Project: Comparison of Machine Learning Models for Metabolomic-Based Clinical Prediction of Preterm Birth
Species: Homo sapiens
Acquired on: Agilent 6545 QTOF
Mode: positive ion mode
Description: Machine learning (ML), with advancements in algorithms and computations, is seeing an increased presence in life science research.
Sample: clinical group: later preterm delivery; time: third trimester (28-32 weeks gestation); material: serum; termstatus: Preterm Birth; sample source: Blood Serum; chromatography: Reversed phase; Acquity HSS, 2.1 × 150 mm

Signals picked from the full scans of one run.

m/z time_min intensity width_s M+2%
838.978 4.73 7.8e2 14 -
763.950 4.73 7.1e2 13 -
677.398 4.74 4.4e3 13 -
301.161 4.74 8.6e2 9 -
238.142 4.74 1.2e3 4 -
808.486 4.74 7.7e2 17 -
216.099 4.75 1.6e3 3 -
733.423 4.75 1.0e3 25 -
427.740 4.75 8.6e2 13 -
608.756 4.75 8.5e2 3 -
252.127 4.75 7.8e2 12 -
921.428 4.75 7.6e2 3 -
361.148 4.76 1.3e3 4 -
838.479 4.76 1.1e3 17 -
343.135 4.76 1.1e3 4 -
253.140 4.76 9.6e2 8 -
784.949 4.76 8.2e2 11 -
643.371 4.76 8.2e2 12 -
461.218 4.76 7.9e2 3 -
383.130 4.76 5.8e3 4 -
592.345 4.76 1.8e3 6 -
597.765 4.76 1.1e3 4 -
810.504 4.76 8.3e2 11 -
781.950 4.76 7.8e2 14 -
218.115 4.77 1.1e3 4 -
416.749 4.77 1.0e3 8 -
451.217 4.77 1.0e3 3 -
840.484 4.77 9.6e2 12 -
580.259 4.77 9.3e2 3 -
411.495 4.77 7.6e2 3 -
525.739 4.77 1.7e3 4 -
830.978 4.77 1.4e3 11 -
554.248 4.77 1.0e3 3 -
363.477 4.77 9.5e2 4 -
642.870 4.77 9.3e2 12 -
753.455 4.77 7.6e2 11 -
405.758 4.78 2.2e3 10 -
126.091 4.78 1.8e3 3 -
495.275 4.78 9.2e2 4 -
576.350 4.78 8.3e2 13 -
432.244 4.78 7.8e2 18 -
839.481 4.78 1.9e3 11 -
414.235 4.78 1.9e3 19 -
251.174 4.78 1.2e3 4 -
131.001 4.78 9.9e2 4 -
790.953 4.78 8.5e2 12 -
255.120 4.79 3.2e3 5 -
698.407 4.79 1.0e3 16 -
837.483 4.79 9.8e2 15 -
261.065 4.79 8.3e2 3 -
835.494 4.79 7.5e2 20 -
270.169 4.79 7.2e2 3 -
886.512 4.79 1.7e3 12 -
273.159 4.79 7.9e2 5 -
190.083 4.79 7.1e2 4 -
391.192 4.80 2.0e3 6 -
895.015 4.80 1.5e3 11 -
472.784 4.80 7.2e2 15 -
306.205 4.81 3.2e3 3 -
666.270 4.81 2.2e3 3 -
345.150 4.81 2.0e3 4 -
655.278 4.81 1.9e3 3 -
449.837 4.81 1.2e3 3 -
267.155 4.81 9.1e2 6 -
674.252 4.81 8.0e2 3 -
864.407 4.81 2.5e3 3 -
789.463 4.81 1.5e3 16 -
886.010 4.81 1.4e3 11 -
432.708 4.81 1.0e3 3 -
638.381 4.81 8.0e2 24 -
251.125 4.82 5.8e3 9 -
165.088 4.82 4.9e3 3 -
211.142 4.82 1.1e3 3 -
894.014 4.82 8.5e2 16 -
676.669 4.82 7.1e2 3 -
580.345 4.82 1.9e3 5 -
215.125 4.82 1.8e3 5 -
896.017 4.82 7.8e2 12 -
837.985 4.82 7.3e2 19 -
613.339 4.83 1.9e3 4 -
902.523 4.83 8.5e2 16 -
475.323 4.83 7.9e2 3 -
845.491 4.83 7.8e2 26 -
272.185 4.83 7.7e2 3 -
95.085 4.83 2.2e3 4 -
895.517 4.83 1.7e3 12 -
318.164 4.83 1.5e3 4 -
528.319 4.83 9.3e2 16 -
844.491 4.83 9.0e2 25 -
249.109 4.84 4.1e3 3 -
788.466 4.84 2.9e3 15 -
950.548 4.84 1.4e3 12 -
941.544 4.84 1.4e3 14 -
203.065 4.84 9.7e2 7 -
224.126 4.84 9.5e2 3 -
753.940 4.84 9.1e2 12 -
957.573 4.84 3.7e3 17 -
195.118 4.84 2.2e3 7 -
201.112 4.84 1.8e3 4 -
191.067 4.84 1.6e3 4 -
151.075 4.84 1.1e3 4 -
109.101 4.84 1.0e3 9 -
894.513 4.84 8.6e2 17 -
263.086 4.84 7.1e2 4 -
538.808 4.85 1.9e3 16 -
123.080 4.85 1.9e3 4 -
455.261 4.85 1.2e3 3 -
809.473 4.85 9.8e2 16 -
902.020 4.85 7.4e2 13 -
297.179 4.85 7.4e2 5 -
209.114 4.85 2.6e3 16 -
483.275 4.85 1.5e3 15 -
137.060 4.85 1.3e3 4 -
472.283 4.85 1.3e3 12 -
355.210 4.85 1.1e3 3 -
948.550 4.85 7.9e2 18 -
247.054 4.85 7.5e2 4 -
997.580 4.86 1.4e3 14 -
942.547 4.86 1.2e3 12 -
461.794 4.86 1.1e3 12 -
613.375 4.86 7.7e2 11 -
846.506 4.87 5.6e3 18 -
172.133 4.87 2.5e3 7 -
271.114 4.87 2.1e3 7 -
543.313 4.87 8.8e2 20 -
135.091 4.87 8.5e2 3 -
231.122 4.87 8.1e2 5 -
900.530 4.87 1.1e3 19 -
352.164 4.88 2.4e3 3 -
372.224 4.88 2.3e3 4 -
461.292 4.88 1.9e3 12 -
212.125 4.88 1.9e3 8 -
809.972 4.88 9.4e2 11 -
956.556 4.88 8.0e2 21 -
315.136 4.89 2.1e3 3 -
140.107 4.89 1.6e3 3 -
227.089 4.89 1.1e3 8 -
162.089 4.89 1.0e3 3 -
517.328 4.89 9.4e2 14 -
949.052 4.89 7.2e2 17 -
539.312 4.90 1.7e3 11 -
182.087 4.90 1.4e3 8 -
997.078 4.90 9.2e2 11 -
572.360 4.90 1.1e3 14 -
754.439 4.90 8.6e2 15 -
901.523 4.90 7.5e2 21 -
125.059 4.90 7.1e2 2 -
239.125 4.91 3.4e3 4 -
317.156 4.91 2.2e3 9 -
703.413 4.91 1.4e3 13 -
535.800 4.91 7.2e2 12 -
594.344 4.92 2.0e3 15 -
899.533 4.92 1.8e3 13 -
483.289 4.92 1.8e3 3 -
527.817 4.92 1.1e3 13 -
583.350 4.92 1.0e3 14 -
217.154 4.92 2.2e3 3 -
268.151 4.92 1.8e3 4 -
516.826 4.92 1.4e3 15 -
199.093 4.93 3.5e3 3 -
182.190 4.93 1.0e3 4 -
649.877 4.93 1.7e3 16 -
340.177 4.93 1.6e3 3 -
383.195 4.93 1.5e3 3 -
297.093 4.93 8.5e2 4 -
657.371 4.94 1.1e3 3 -
244.122 4.94 1.0e3 9 -
706.415 4.94 9.3e2 15 -
345.187 4.94 9.1e2 7 -
694.417 4.94 7.5e2 16 -
638.885 4.94 7.7e2 16 -
238.143 4.95 1.3e3 3 -
705.413 4.95 2.2e3 16 -
178.086 4.95 1.2e3 4 -
435.218 4.95 1.2e3 6 -
920.539 4.95 8.3e2 14 -
921.542 4.95 8.1e2 14 -
279.180 4.96 1.1e3 3 -
169.086 4.96 9.9e2 4 -
191.115 4.96 9.7e2 4 -
572.862 4.96 9.0e2 12 -
191.067 4.97 5.7e3 4 -
183.101 4.97 1.1e3 3 -
654.382 4.97 7.2e2 34 -
712.418 4.97 7.1e2 17 -
263.124 4.97 1.1e3 5 -
109.064 4.97 1.0e3 7 -
140.094 4.97 8.8e2 4 -
465.265 4.98 4.0e3 5 -
705.912 4.98 1.5e3 14 -
814.481 4.98 1.1e3 14 -
213.146 4.98 7.8e2 3 -
760.945 4.98 1.7e3 14 -
165.088 4.98 1.1e3 4 -
566.330 4.98 9.0e2 4 -
179.063 4.99 5.2e3 4 -
627.893 4.99 8.8e2 14 -
208.101 4.99 7.1e2 7 -
636.371 5.00 1.2e3 21 -
749.447 5.00 8.7e2 19 -
